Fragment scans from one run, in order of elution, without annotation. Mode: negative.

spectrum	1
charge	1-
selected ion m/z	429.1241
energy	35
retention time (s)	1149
ProductMz       int
  138.971         7
  268.252         7
  269.231         6
  271.181         3
  301.262         5
  333.147        25
  339.182         8
  340.178         5
  341.267       100
  342.265         9
  384.465        10
  385.189        31
  391.130         5
  413.266         7

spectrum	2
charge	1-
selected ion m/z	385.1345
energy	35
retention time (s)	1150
ProductMz       int
  339.193       100

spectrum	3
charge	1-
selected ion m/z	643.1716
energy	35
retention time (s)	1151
ProductMz       int
  299.854         3
  300.960         5
  303.108        13
  321.162        12
  479.141        26
  497.183         5
  539.300        33
  625.298       100

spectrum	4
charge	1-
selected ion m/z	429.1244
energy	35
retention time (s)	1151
ProductMz       int
  299.245         4
  335.330         3
  339.254        30
  341.256        41
  383.166       100
  410.935         9
  420.515         3

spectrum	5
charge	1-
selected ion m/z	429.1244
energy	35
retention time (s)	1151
ProductMz       int
  138.974         7
  143.084         4
  298.921         4
  333.147        18
  341.162       100
  342.157         7
  347.144         7
  385.151        32
  387.154         5
  391.105         7

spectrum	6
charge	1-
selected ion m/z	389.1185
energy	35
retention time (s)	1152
ProductMz       int
  181.053         3
  341.206        13
  343.148       100

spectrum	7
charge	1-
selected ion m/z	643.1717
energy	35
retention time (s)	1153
ProductMz       int
  303.013         8
  321.074         7
  479.245        21
  497.252         9
  539.226        23
  625.255       100

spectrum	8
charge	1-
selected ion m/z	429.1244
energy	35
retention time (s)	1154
ProductMz       int
  191.102         3
  295.288         4
  299.008         5
  325.238         3
  339.281        37
  341.186        24
  344.928         6
  383.118       100
  411.303        12

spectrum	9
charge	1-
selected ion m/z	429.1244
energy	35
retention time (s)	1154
ProductMz       int
  221.058         4
  281.971         3
  299.151         5
  301.000         4
  333.132        38
  334.131         5
  341.150       100
  342.420         4
  349.316         5
  385.185        39
  387.202         8
  412.880        13

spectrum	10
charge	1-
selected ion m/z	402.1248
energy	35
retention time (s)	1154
ProductMz       int
  180.026        23
  219.216        26
  220.050        31
  221.914        16
  241.006         6
  247.019         7
  276.116         5
  295.746        19
  355.690       100
  356.968        33
  358.075        35
  372.366         9
  382.897         7
  384.200        10

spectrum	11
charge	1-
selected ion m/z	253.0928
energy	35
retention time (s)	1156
ProductMz       int
  136.930         4
  167.051         5
  206.994       100
  208.934        11
  232.978         6
  235.004         8

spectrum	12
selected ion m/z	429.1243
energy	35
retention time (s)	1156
ProductMz       int
  191.113         7
  331.059         6
  339.355        29
  341.144        90
  343.312         8
  365.069         5
  383.260       100
  411.241         9

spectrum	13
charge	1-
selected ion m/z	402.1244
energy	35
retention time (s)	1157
ProductMz       int
  180.975        39
  219.003       100
  269.724        19
  294.170        15
  295.880        31
  314.366        59
  315.121        20
  326.988        27
  342.076        31
  356.127        43
  357.235        54
  374.151        18
  384.230        39
  385.183        44

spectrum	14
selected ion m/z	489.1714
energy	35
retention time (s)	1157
ProductMz       int
  146.985        63
  328.385         4
  341.194       100
  400.349         5
  401.278         6
  453.349         4

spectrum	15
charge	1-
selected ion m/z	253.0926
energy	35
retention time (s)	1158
ProductMz       int
  133.041         4
  207.041       100
  208.985        22
  235.054         8

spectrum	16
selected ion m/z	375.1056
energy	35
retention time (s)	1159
ProductMz       int
  191.192         3
  331.179         5
  339.240       100
  356.959         7

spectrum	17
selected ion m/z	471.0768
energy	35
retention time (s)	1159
ProductMz       int
  178.979         4
  341.257       100
  387.070        31
  425.044        76

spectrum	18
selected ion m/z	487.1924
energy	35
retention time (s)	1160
ProductMz       int
  144.878        31
  147.072       100
  339.220        13
  341.242         6
  348.915        16
  353.153         6
  392.109         5
  441.104        15
  469.285        21

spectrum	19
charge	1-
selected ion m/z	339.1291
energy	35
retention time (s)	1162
ProductMz       int
  161.005         7
  162.100         6
  207.086       100
  208.059        75
  294.152         4

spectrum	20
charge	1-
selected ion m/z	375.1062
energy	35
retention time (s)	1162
ProductMz       int
  329.003         7
  339.254       100

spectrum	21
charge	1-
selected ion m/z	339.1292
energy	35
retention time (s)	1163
ProductMz       int
  161.001         7
  207.078       100

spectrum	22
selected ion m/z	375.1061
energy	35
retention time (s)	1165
ProductMz       int
  191.034         3
  339.212       100
  347.163         5

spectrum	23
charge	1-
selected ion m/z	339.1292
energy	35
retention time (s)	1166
ProductMz       int
  161.042         7
  207.125       100

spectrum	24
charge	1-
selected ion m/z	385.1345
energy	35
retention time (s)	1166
ProductMz       int
  339.434        19
  340.179       100

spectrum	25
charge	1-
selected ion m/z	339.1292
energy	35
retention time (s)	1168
ProductMz       int
  161.030         7
  207.077       100

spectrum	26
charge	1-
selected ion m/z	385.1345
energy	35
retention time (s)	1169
ProductMz       int
  339.118        12
  340.290       100

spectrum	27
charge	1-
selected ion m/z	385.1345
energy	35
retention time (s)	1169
ProductMz       int
  340.387        14
  341.186       100

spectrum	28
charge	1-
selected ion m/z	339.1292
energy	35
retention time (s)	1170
ProductMz       int
  160.950         7
  162.042         3
  207.058       100
  208.113        67
  233.055         3

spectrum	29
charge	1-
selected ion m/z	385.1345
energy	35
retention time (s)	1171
ProductMz       int
  339.189        10
  340.195       100

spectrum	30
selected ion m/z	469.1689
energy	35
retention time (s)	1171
ProductMz       int
  316.370         3
  335.259         3
  339.257       100
  363.328         6
  381.401         7
  384.681        28
  385.285        46
  423.189        83
  424.987         9
  451.125         4

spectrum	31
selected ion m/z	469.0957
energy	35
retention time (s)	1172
ProductMz       int
  161.011         5
  240.896         6
  339.234        75
  365.170         3
  383.169        18
  385.090        76
  422.899       100
  433.138         4

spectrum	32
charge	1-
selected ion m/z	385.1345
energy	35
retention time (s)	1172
ProductMz       int
  340.438        11
  341.185       100

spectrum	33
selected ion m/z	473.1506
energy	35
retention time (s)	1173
ProductMz       int
  179.195         5
  290.998         6
  341.197        41
  343.244        14
  376.688         7
  383.387         9
  387.004        23
  388.945        36
  401.003         7
  425.850         9
  427.161       100
  453.193        28
  454.739        16

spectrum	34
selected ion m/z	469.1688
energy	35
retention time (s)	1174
ProductMz       int
  307.183        10
  339.210       100
  364.773         7
  371.182         4
  383.340         6
  385.081        84
  422.906        92
  424.778        13
  451.079         4

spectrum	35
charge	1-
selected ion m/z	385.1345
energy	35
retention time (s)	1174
ProductMz       int
  341.104       100

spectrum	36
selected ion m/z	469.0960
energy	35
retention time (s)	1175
ProductMz       int
  217.212         3
  241.207         6
  287.099         5
  321.223         5
  329.141         6
  339.258       100
  371.176         4
  383.070         3
  385.147        93
  403.314         4
  423.024        97

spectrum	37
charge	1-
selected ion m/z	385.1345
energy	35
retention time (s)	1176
ProductMz       int
  341.058       100

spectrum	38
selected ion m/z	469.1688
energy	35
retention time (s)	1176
ProductMz       int
  320.745         6
  339.194        56
  383.195         4
  385.005        60
  395.084         4
  410.988        12
  422.908       100
  450.080         3

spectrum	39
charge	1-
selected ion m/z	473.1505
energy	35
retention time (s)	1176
ProductMz       int
  173.014        10
  269.232         8
  283.314         6
  339.333        12
  341.190        49
  342.247        58
  343.157        31
  384.665         9
  386.905        81
  388.085        18
  388.972        20
  426.876       100
  453.165        16
  455.321        12

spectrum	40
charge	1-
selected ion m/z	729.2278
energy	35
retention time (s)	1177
ProductMz       int
  492.383        26
  528.232        66
  566.694        92
  580.966        71
  639.192       100
  664.996        53
  690.776        23
  692.597        37
  709.574        61

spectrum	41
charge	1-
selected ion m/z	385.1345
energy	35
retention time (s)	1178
ProductMz       int
  340.435        15
  341.175       100

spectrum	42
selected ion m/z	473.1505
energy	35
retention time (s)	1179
ProductMz       int
  151.162        11
  216.918         6
  221.242        11
  269.296        15
  341.261        42
  342.315        19
  343.254         7
  387.132        11
  389.151         8
  401.047         6
  412.686         7
  427.078       100
  450.653         9
  453.197        16

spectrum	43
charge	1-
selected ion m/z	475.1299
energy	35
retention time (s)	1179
ProductMz       int
  133.113         4
  253.250        10
  343.064         8
  345.321        35
  383.212       100
  385.351         7
  395.245         5
  429.245        35
  443.117         4
  455.350        19
  456.025         9
  457.003         9

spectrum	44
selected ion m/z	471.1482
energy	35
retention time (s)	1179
ProductMz       int
  339.198         6
  341.245        92
  385.147         3
  387.097        40
  425.066       100

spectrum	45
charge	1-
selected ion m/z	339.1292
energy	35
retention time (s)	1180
ProductMz       int
  100.899         4
  161.026         7
  162.088         4
  207.081       100
  208.067        60

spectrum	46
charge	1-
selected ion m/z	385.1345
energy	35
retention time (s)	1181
ProductMz       int
  339.190       100

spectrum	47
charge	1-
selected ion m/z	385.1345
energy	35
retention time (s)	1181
ProductMz       int
  340.463        15
  341.168       100

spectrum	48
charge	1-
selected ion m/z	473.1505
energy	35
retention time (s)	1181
ProductMz       int
  295.157        65
  313.008        14
  328.767        10
  341.375        33
  342.992        12
  379.038        57
  383.283        68
  385.197        85
  395.328        10
  429.106        30
  431.015        67
  451.802         9
  455.445        27
  457.234       100

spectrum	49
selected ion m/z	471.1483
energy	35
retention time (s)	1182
ProductMz       int
  339.141         5
  341.182        81
  387.013        43
  424.978       100

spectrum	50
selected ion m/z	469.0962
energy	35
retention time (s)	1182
ProductMz       int
  339.286       100
  384.992        69
  422.954        81

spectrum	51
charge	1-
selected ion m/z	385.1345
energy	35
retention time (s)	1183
ProductMz       int
  339.138       100

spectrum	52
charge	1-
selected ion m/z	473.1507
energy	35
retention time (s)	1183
ProductMz       int
  179.000        20
  192.803         8
  233.148        10
  255.247         8
  341.147        21
  348.944         9
  362.747        18
  383.276       100
  385.257        20
  389.334        16
  429.075        53
  430.979        22
  431.871         9
  455.403        10

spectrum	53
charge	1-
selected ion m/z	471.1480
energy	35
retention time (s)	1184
ProductMz       int
  341.173        94
  387.067        49
  424.950       100

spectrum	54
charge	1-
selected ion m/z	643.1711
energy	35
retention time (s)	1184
ProductMz       int
  303.049        15
  321.082         4
  437.199         6
  479.257        23
  497.161        13
  539.226        31
  625.278       100

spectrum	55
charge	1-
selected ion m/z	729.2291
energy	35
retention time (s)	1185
ProductMz       int
  545.298        69
  555.125        56
  599.037        28
  605.036        43
  609.048       100
  711.553        53

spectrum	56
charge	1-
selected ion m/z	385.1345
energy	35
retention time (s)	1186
ProductMz       int
  339.168       100

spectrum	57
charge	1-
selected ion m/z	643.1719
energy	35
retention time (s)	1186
ProductMz       int
  303.056        11
  321.133         6
  479.207        21
  497.112        11
  539.212        29
  625.271       100

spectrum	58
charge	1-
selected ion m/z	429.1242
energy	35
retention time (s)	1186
ProductMz       int
  296.814         6
  339.270        82
  341.102        15
  383.082       100
  411.040        21

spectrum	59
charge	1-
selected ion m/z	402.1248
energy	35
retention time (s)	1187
ProductMz       int
  219.040        22
  219.885         4
  246.969        11
  304.004         8
  311.894        19
  314.112        15
  355.964       100
  358.280        12
  359.093        10
  373.816         7
  376.813         9
  383.065        21
  383.896        44

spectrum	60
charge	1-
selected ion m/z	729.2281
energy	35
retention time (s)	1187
ProductMz       int
  297.221        39
  299.053        47
  386.972       100
  389.048        32
  446.318        97
  594.873        28
  596.740        52
  598.377        49
  667.392        61
  682.634        62
  711.136        59

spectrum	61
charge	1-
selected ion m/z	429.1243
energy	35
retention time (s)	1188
ProductMz       int
  297.190        12
  339.299        78
  340.130         5
  341.211        72
  365.245         4
  383.160       100
  410.895         8

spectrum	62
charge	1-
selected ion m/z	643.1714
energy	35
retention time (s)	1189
ProductMz       int
  303.096        10
  321.043         7
  467.378         3
  479.112        22
  497.101         9
  539.206        36
  625.265       100

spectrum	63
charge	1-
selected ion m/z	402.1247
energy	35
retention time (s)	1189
ProductMz       int
  222.177        41
  287.184        12
  301.100        22
  303.948        12
  306.101        15
  323.303         9
  355.877        17
  357.766        49
  382.904       100
  384.057        38

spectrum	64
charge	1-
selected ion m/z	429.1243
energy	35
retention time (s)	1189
ProductMz       int
  138.992         4
  238.896         4
  269.119         3
  333.093        32
  341.264       100
  342.280         4
  368.386         5
  385.099        11
  387.319         3
  411.076         3
  412.958         7

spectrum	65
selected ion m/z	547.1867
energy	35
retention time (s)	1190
ProductMz       int
  204.909         5
  365.361         6
  366.868        17
  405.300        11
  451.072         6
  455.404         8
  501.307       100
  529.228         8

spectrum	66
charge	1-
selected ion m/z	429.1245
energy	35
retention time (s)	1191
ProductMz       int
  237.098         3
  297.054        10
  339.212        75
  341.164        60
  349.042         3
  354.749         6
  383.090       100
  411.060        15

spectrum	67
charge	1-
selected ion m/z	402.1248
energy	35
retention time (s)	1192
ProductMz       int
  233.908        20
  310.143        12
  318.101        32
  323.192         5
  355.987        60
  358.195        19
  370.209        28
  372.441        30
  384.175       100
  385.074         6

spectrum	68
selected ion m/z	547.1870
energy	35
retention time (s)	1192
ProductMz       int
  265.268         8
  340.239         4
  385.258        17
  421.208         9
  454.030         4
  455.515        13
  473.500         3
  501.208       100
  528.754        17

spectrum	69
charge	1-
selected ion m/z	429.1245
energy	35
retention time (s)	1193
ProductMz       int
  139.098         7
  206.890        11
  263.176         5
  305.074         7
  333.070        70
  336.143         5
  339.234         5
  341.145       100
  343.134        16
  367.307         6
  384.781         8
  385.397         8
  411.049        12
  413.246        20

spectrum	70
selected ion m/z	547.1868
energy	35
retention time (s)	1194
ProductMz       int
  205.114         4
  365.263         4
  385.309         9
  421.166         4
  442.970         4
  455.421         7
  489.045         3
  501.299       100
  528.678         9

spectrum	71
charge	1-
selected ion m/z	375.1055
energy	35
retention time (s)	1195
ProductMz       int
  339.147       100

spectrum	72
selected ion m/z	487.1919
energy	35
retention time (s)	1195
ProductMz       int
  147.126       100
  148.149         7
  339.236        11
  341.234         7
  348.992        10
  440.907        29
  442.506         3
  445.537         9
  467.399         9
  469.134        14

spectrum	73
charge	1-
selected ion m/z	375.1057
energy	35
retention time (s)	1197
ProductMz       int
  339.225       100

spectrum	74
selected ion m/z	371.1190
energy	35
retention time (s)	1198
ProductMz       int
  325.146       100

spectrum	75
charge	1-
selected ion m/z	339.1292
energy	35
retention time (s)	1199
ProductMz       int
  161.014         8
  207.061       100

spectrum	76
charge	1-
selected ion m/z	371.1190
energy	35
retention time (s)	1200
ProductMz       int
  325.150       100

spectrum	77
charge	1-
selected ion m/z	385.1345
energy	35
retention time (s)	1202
ProductMz       int
  339.297        12
  340.169       100

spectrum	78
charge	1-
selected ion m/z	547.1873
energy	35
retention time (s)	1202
ProductMz       int
  207.106        17
  323.204         3
  503.310       100

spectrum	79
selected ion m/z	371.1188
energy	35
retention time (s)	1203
ProductMz       int
  189.138        10
  325.167       100

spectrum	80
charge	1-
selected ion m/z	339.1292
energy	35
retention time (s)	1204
ProductMz       int
  161.055         8
  207.075       100
  279.186         4

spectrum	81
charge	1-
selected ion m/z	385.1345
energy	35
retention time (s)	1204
ProductMz       int
  339.154         8
  340.176       100

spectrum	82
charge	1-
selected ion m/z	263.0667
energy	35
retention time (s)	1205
ProductMz       int
  227.066         4
  245.032       100

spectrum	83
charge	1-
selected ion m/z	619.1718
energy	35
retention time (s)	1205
ProductMz       int
  393.120         3
  411.271         7
  429.249        90
  453.325         8
  471.311        36
  525.312        10
  543.271        54
  569.316         5
  575.294         4
  587.333       100
  601.278        26

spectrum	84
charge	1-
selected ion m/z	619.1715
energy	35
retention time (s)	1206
ProductMz       int
  317.150         4
  411.192         6
  429.313        98
  453.185         5
  471.209        33
  525.246        13
  543.239        57
  569.408         6
  575.346         6
  587.348       100
  601.246        32

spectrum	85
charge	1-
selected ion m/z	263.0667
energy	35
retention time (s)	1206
ProductMz       int
  227.142         4
  245.039       100

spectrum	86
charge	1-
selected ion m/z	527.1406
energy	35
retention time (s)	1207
ProductMz       int
  227.021        46
  263.123       100
  277.304        20
  333.237         7
  334.238        18
  335.079        47
  351.318         9
  423.150        26
  439.962         8
  449.254        27
  467.994        16
  474.929        13
  483.350        13
  509.209        69

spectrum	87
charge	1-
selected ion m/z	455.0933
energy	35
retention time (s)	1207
ProductMz       int
  173.025         6
  191.142       100
  231.109        17
  232.975         7
  257.141        14
  263.104         7
  293.971         4
  309.248        27
  351.165         8
  383.133        14
  409.276        11
  411.051        25
  436.915        45

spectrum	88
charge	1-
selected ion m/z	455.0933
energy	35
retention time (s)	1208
ProductMz       int
  191.188       100
  201.221         7
  280.754         6
  308.710        36
  309.329        15
  321.308        19
  339.012        11
  351.163        18
  367.898         4
  375.096        15
  403.149        12

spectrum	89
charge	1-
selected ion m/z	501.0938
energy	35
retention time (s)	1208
ProductMz       int
  190.995       100
  241.078        31
  277.973        16
  283.138        18
  321.356        18
  367.309        15
  369.335        26
  371.116        23
  385.473        18
  403.274        25
  412.996        35
  456.360        42
  465.079        19
  483.028        42

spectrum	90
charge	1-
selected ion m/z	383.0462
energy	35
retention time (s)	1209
ProductMz       int
  191.039        21
  323.109        19
  341.229       100
  365.264         5

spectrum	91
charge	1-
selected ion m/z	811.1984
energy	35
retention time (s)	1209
ProductMz       int
  362.139         8
  363.029        44
  429.242        39
  445.203        36
  463.222        15
  488.557        16
  501.272        44
  583.087        57
  606.497        29
  618.751        13
  619.362       100
  694.588        37

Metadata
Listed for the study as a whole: Petroselinum crispum, blank sample
Acquired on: LTQ-FT (Thermo Fisher Scientific)
Sample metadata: tissue: root; organism: Petroselinum crispum; cultivar: Paramount; treatment: cultivation shelf grown, 15N labeled
Dataset: LC-MS analysis of parsley
